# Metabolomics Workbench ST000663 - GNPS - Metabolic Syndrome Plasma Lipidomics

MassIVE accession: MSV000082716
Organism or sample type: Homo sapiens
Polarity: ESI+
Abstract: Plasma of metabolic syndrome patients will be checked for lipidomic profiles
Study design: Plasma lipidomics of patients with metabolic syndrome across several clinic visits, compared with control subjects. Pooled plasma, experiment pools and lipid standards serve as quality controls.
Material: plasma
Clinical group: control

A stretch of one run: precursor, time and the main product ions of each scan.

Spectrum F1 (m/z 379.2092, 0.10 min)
strong (>30%): 214.9538
medium (5-30%): 149.0252 172.9419 232.9631 256.9640 258.9612 274.9797 275.0074 276.9526 318.9515 318.9825 319.0036
weak (<5%): 98.9775 154.9318 186.9329 188.8960 196.9436 214.9912 230.9738 254.9810 257.0064 258.9417 258.9845 274.9153 276.9785

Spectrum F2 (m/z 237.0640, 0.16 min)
strong (>30%): 98.9757 158.9955
medium (5-30%): 116.9679 116.9848 159.0325 177.0040 177.0417 195.0382 219.0152
weak (<5%): 56.9659 116.9922 219.0499 219.0635

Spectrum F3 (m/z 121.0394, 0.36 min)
strong (>30%): 66.0322 93.0402
medium (5-30%): 61.0393 61.0633

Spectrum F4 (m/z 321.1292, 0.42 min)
strong (>30%): 321.1283
medium (5-30%): 238.9972
weak (<5%): 80.9465 104.9887 181.0259 208.1167 239.0949 239.1280 261.0381 261.0826 280.0459

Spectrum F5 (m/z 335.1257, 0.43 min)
strong (>30%): 335.1300
medium (5-30%): 104.9904 171.0318 186.9936 253.0210 253.0566 253.0704 253.1346
weak (<5%): 59.0661 128.9543 171.0182 241.0968 253.0380 253.0838 253.1441 255.1150 269.0000 274.9572 275.0017 275.0286 275.0813 275.0990 291.0830 317.1674

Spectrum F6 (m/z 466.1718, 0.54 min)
strong (>30%): 337.0213 393.0859 449.1494
weak (<5%): 367.9949 449.1084

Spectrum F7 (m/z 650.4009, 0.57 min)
strong (>30%): 219.1729 415.2110 650.4051
medium (5-30%): 119.0852 281.1334 432.2362
weak (<5%): 135.0784 203.1397 236.1038 236.1266 236.1638 397.1937 437.1977

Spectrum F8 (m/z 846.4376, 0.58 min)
strong (>30%): 415.2089 432.2354
medium (5-30%): 119.0861 281.1377 846.4348
weak (<5%): 135.0807 295.1168 397.2000

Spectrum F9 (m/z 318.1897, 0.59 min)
strong (>30%): 113.0599 301.1609
medium (5-30%): 55.0212 318.1898
weak (<5%): 113.0851 241.1775

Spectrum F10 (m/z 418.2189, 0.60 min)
strong (>30%): 119.0863 120.0903 418.2195
medium (5-30%): 119.0509 121.0915 135.0804 401.1749
weak (<5%): 118.0723 136.0901 137.0830 265.1068

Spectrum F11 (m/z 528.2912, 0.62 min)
strong (>30%): 119.0860 415.2119 528.2951
medium (5-30%): 135.0795 281.1350 468.1287
weak (<5%): 114.0780 206.0065 260.0060 295.1215 334.0566 468.1558

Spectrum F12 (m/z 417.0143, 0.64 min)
strong (>30%): 119.0854 120.0888
medium (5-30%): 135.0804
weak (<5%): 91.0557 92.0582 107.0873 136.0828 282.1412 399.2333

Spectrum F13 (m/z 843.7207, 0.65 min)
strong (>30%): 415.2103 416.1967 416.2176 433.2381 437.1934 453.1641
medium (5-30%): 119.0857 411.2682 412.2210 428.2463 428.3131 428.3269 429.2307 429.2615 429.2892 432.2172 432.2485 437.1716 723.2714
weak (<5%): 417.2285 429.1784 429.2018 429.3144 435.2491 438.2058

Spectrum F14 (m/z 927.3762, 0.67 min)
strong (>30%): 513.1762 927.3757
medium (5-30%): 867.3609
weak (<5%): 453.1549

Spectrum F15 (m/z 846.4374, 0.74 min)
strong (>30%): 415.2092 432.2361
medium (5-30%): 119.0859 281.1377 846.4374
weak (<5%): 135.0805 295.1170 397.1993

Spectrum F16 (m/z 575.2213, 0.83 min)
strong (>30%): 453.1562 502.1335 513.1779 515.1820 558.1960
medium (5-30%): 319.0779 370.0455 446.0744 454.1528 455.1666 471.1592 471.1770 514.2017
weak (<5%): 167.0042 233.0490 245.0362 320.0844 324.0023 415.0947 437.1911 451.1676 455.1992 456.0853 473.1784 495.1573 513.1049 513.1277 514.1726

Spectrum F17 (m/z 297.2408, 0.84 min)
strong (>30%): 135.1151 147.1140 149.0244 183.1421 195.9224 209.1898 279.2270 297.2377
medium (5-30%): 57.0753 95.0884 109.1051 133.0657 151.1138 153.1496 195.1150 213.1599 233.2264 243.2056 279.2400 281.0524
weak (<5%): 93.0684 116.0532

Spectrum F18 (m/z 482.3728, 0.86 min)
strong (>30%): 422.2232 429.3375 447.3501 465.3553
medium (5-30%): 119.0830 271.2098 279.2335 283.1710 287.1434 289.2169 315.2273 393.3199 401.3404 401.3549 411.3203 421.2166 421.9743 425.1104 447.3365
weak (<5%): 133.0966 143.0899 147.1070 187.1450 285.2582 319.2512 331.2641 345.2690 411.3310

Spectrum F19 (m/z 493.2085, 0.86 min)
strong (>30%): 331.1290 395.1019 451.1619 493.2044
medium (5-30%): 175.0155 275.0626 313.1192 321.0262 377.0889 387.1674 387.1874 420.1505 433.1486 433.1802 437.1497 476.2056
weak (<5%): 339.0368

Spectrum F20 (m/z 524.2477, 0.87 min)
strong (>30%): 451.1606
medium (5-30%): 331.1297 377.0907 387.1907 395.0987 433.1556 507.2210
weak (<5%): 165.0304 524.2509

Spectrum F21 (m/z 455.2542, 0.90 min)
strong (>30%): 59.0623 119.0857 455.2534
medium (5-30%): 133.0642 304.1556 353.1288

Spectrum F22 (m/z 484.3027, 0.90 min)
strong (>30%): 88.1127 403.3502 484.3051
medium (5-30%): 88.0778 187.1443 251.1236 413.3389 415.2032 424.1573 431.3626 449.3522
weak (<5%): 69.0476 89.9566 315.2662 317.2527 431.3422 467.3460 467.3743

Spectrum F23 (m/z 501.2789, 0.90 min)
strong (>30%): 59.0619 441.1285
medium (5-30%): 88.0765 135.0816
weak (<5%): 88.1129 89.1213

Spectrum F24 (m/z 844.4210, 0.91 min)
strong (>30%): 413.1930 415.2090
medium (5-30%): 119.0856 133.0658 279.1198 281.1389 430.2190 430.2481 432.2367 437.1956 460.2686
weak (<5%): 135.0746 251.1259 261.1040 263.1252 397.2018 429.2227 430.3022 438.1993

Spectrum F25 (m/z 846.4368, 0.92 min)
strong (>30%): 415.2096 432.2353
medium (5-30%): 119.0853 281.1364 846.4347
weak (<5%): 135.0798 397.1971

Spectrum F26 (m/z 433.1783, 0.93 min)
strong (>30%): 119.0856 416.2134
medium (5-30%): 120.0892 133.0647 134.0689 135.0802 136.0843 281.1368 282.1404 415.2079 433.1767
weak (<5%): 91.0558 107.0850 111.0441 117.0698 129.0569 147.0658 148.0668 398.2042

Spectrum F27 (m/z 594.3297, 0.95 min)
strong (>30%): 594.3290
medium (5-30%): 88.1149 538.2660 577.2714
weak (<5%): 119.0858 165.1176 180.1073 281.1535 282.1511 451.1581 489.8652 534.2888 577.2510 577.3002

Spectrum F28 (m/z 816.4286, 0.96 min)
strong (>30%): 251.1272 385.1996 415.2099 432.2383 474.2821
medium (5-30%): 119.0862 133.0645 261.1084 263.1269 281.1386 402.2261 439.2455 457.2512 754.2015
weak (<5%): 135.0772 161.1338 235.1257 401.1864 402.1902 437.1839 438.1877

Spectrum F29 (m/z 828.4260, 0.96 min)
strong (>30%): 397.1976 414.2258 415.2070 432.2340
medium (5-30%): 119.0861 135.0816 263.1262 281.1395 399.2126 828.4215
weak (<5%): 159.1124 199.1095 235.1411 247.1324 279.1275 295.1148 372.3106 413.2101 421.2066 423.2047 425.2220 427.2236 438.1945 443.2322 457.2640 474.3068 766.2568

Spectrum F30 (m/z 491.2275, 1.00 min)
strong (>30%): 491.2304
medium (5-30%): 59.0630 135.0747 157.1035 371.2079 431.2675
weak (<5%): 59.0703 394.1494 432.2197
